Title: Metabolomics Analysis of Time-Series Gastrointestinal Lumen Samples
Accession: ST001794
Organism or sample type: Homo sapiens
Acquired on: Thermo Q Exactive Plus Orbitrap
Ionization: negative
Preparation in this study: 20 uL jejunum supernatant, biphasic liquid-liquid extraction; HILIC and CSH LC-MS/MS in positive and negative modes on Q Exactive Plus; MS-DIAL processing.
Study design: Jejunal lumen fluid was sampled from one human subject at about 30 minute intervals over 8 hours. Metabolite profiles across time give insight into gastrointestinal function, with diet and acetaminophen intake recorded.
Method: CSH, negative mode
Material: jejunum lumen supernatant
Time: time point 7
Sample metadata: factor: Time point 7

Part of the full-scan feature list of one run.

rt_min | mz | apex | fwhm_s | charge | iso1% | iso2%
0.05 | 298.1284 | 8.7e4 | 3 | - | - | -
0.06 | 242.9841 | 8.2e4 | 3 | - | - | -
0.07 | 125.8982 | 1.6e5 | 7 | - | - | -
0.07 | 212.0480 | 1.3e5 | 3 | - | - | -
0.08 | 212.1264 | 6.2e5 | 3 | - | - | -
0.08 | 278.9259 | 6.9e4 | 5 | - | - | -
0.09 | 114.9344 | 4.2e5 | 5 | - | - | -
0.09 | 212.0953 | 1.7e5 | 2 | - | - | -
0.09 | 226.0894 | 8.5e4 | 5 | - | - | -
0.10 | 137.0257 | 2.5e5 | 19 | - | - | -
0.12 | 123.9701 | 1.2e5 | 4 | - | - | -
0.13 | 140.9814 | 1.4e5 | 11 | - | - | -
0.13 | 305.0217 | 7.8e4 | 6 | - | - | -
0.13 | 381.0073 | 7.6e4 | 12 | - | - | -
0.13 | 168.9733 | 6.9e4 | 8 | - | - | -
0.13 | 114.9344 | 4.8e5 | 3 | - | - | -
0.13 | 158.8691 | 1.3e5 | 4 | - | - | -
0.15 | 158.9371 | 1.1e5 | 1 | - | - | -
0.17 | 146.0229 | 8.1e4 | 5 | - | - | -
0.17 | 212.0477 | 1.7e5 | 5 | - | - | -
0.18 | 173.9557 | 3.8e5 | 12 | 1 | 16 | -
0.20 | 496.8881 | 9.0e4 | 6 | - | - | -
0.20 | 181.0076 | 9.4e4 | 2 | - | - | -
0.21 | 213.1355 | 1.0e5 | 4 | - | - | -
0.22 | 139.0051 | 2.2e5 | 3 | - | - | -
0.22 | 215.0082 | 1.2e5 | 5 | - | - | -
0.22 | 160.8666 | 1.1e5 | 4 | - | - | -
0.22 | 211.9300 | 9.6e4 | 4 | - | - | -
0.24 | 212.1058 | 9.4e4 | 4 | - | - | -
0.25 | 212.0989 | 1.6e5 | 10 | - | - | -
0.25 | 212.0374 | 8.2e4 | 3 | - | - | -
0.25 | 212.9262 | 2.6e5 | 3 | - | - | -
0.25 | 211.2253 | 2.0e5 | 4 | - | - | -
0.25 | 215.0806 | 8.6e4 | 5 | - | - | -
0.25 | 412.8938 | 8.5e4 | 9 | - | - | -
0.27 | 469.2635 | 1.0e5 | 7 | - | - | -
0.27 | 297.9961 | 7.6e4 | 13 | - | - | -
0.27 | 315.9253 | 7.4e4 | 6 | - | - | -
0.28 | 203.9438 | 1.3e5 | 18 | - | - | -
0.29 | 116.9267 | 2.5e5 | 5 | - | - | -
0.30 | 211.0656 | 7.8e4 | 8 | - | - | -
0.30 | 211.2253 | 2.1e5 | 3 | - | - | -
0.31 | 158.8691 | 1.6e5 | 11 | - | - | -
0.31 | 256.9555 | 9.0e4 | 5 | - | - | -
0.31 | 126.9994 | 2.8e5 | 15 | - | - | -
0.31 | 119.0233 | 7.8e4 | 4 | - | - | -
0.31 | 199.9517 | 7.6e4 | 5 | - | - | -
0.32 | 135.0341 | 1.8e5 | 5 | - | - | -
0.32 | 212.0512 | 1.7e5 | 12 | - | - | -
0.34 | 201.0238 | 1.2e5 | 3 | - | - | -
0.34 | 213.1345 | 1.2e5 | 13 | - | - | -
0.35 | 258.9905 | 5.2e5 | 3 | - | - | -
0.36 | 285.0424 | 6.7e5 | 2 | - | - | -
0.36 | 239.0579 | 2.0e5 | 1 | - | - | -
0.36 | 238.9101 | 1.8e5 | 2 | - | - | -
0.36 | 136.8611 | 1.4e5 | 2 | - | - | -
0.36 | 171.8297 | 8.8e4 | 2 | - | - | -
0.36 | 116.0236 | 7.8e4 | 4 | - | - | -
0.37 | 123.9002 | 7.1e5 | 15 | - | - | -
0.37 | 134.8928 | 5.8e5 | 2 | - | - | -
0.37 | 320.9904 | 5.3e5 | 2 | - | - | -
0.37 | 415.0319 | 5.0e5 | 1 | - | - | -
0.37 | 135.0433 | 4.1e5 | 3 | - | - | -
0.37 | 132.8660 | 3.3e5 | 2 | - | - | -
0.37 | 125.8983 | 3.0e5 | 8 | - | - | -
0.37 | 189.0388 | 2.7e5 | 1 | - | - | -
0.37 | 169.8322 | 2.6e5 | 2 | - | - | -
0.37 | 134.8632 | 2.0e5 | 3 | - | - | -
0.37 | 167.8349 | 1.7e5 | 2 | - | - | -
0.37 | 127.8954 | 1.3e5 | 5 | - | - | -
0.37 | 213.0209 | 1.2e5 | 10 | - | - | -
0.37 | 178.9969 | 7.0e5 | 2 | - | - | -
0.37 | 153.0174 | 4.5e5 | 4 | - | - | -
0.37 | 304.9956 | 2.9e5 | 2 | - | - | -
0.37 | 163.0383 | 1.6e5 | 3 | - | - | -
0.37 | 351.0339 | 1.2e5 | 4 | - | - | -
0.38 | 246.9903 | 7.0e5 | 2 | - | - | -
0.38 | 511.2999 | 6.8e5 | 1 | 1 | 42 | -
0.38 | 244.9745 | 6.7e5 | 2 | - | - | -
0.38 | 229.1543 | 6.2e5 | 2 | - | - | -
0.38 | 275.0217 | 6.0e5 | 2 | - | - | -
0.38 | 379.0133 | 5.2e5 | 2 | - | - | -
0.38 | 245.0111 | 5.1e5 | 2 | - | - | -
0.38 | 204.9797 | 4.5e5 | 2 | - | - | -
0.38 | 395.0057 | 3.7e5 | 3 | - | - | -
0.38 | 223.0628 | 3.3e5 | 2 | - | - | -
0.38 | 165.0175 | 2.3e5 | 3 | - | - | -
0.38 | 423.0735 | 2.3e5 | 2 | - | - | -
0.38 | 135.0341 | 2.0e5 | 7 | - | - | -
0.38 | 567.2963 | 1.8e5 | 2 | - | - | -
0.38 | 471.2395 | 1.7e5 | 2 | - | - | -
0.38 | 129.0539 | 1.7e5 | 4 | - | - | -
0.38 | 201.1117 | 1.6e5 | 5 | - | - | -
0.38 | 172.0960 | 1.5e5 | 3 | - | - | -
0.38 | 357.2125 | 1.5e5 | 3 | - | - | -
0.38 | 265.0725 | 1.3e5 | 3 | - | - | -
0.38 | 125.0953 | 1.2e5 | 3 | - | - | -
0.39 | 116.0746 | 7.2e5 | 2 | - | - | -
0.39 | 243.1698 | 7.2e5 | 2 | - | - | -
0.39 | 186.1119 | 7.0e5 | 3 | - | - | -
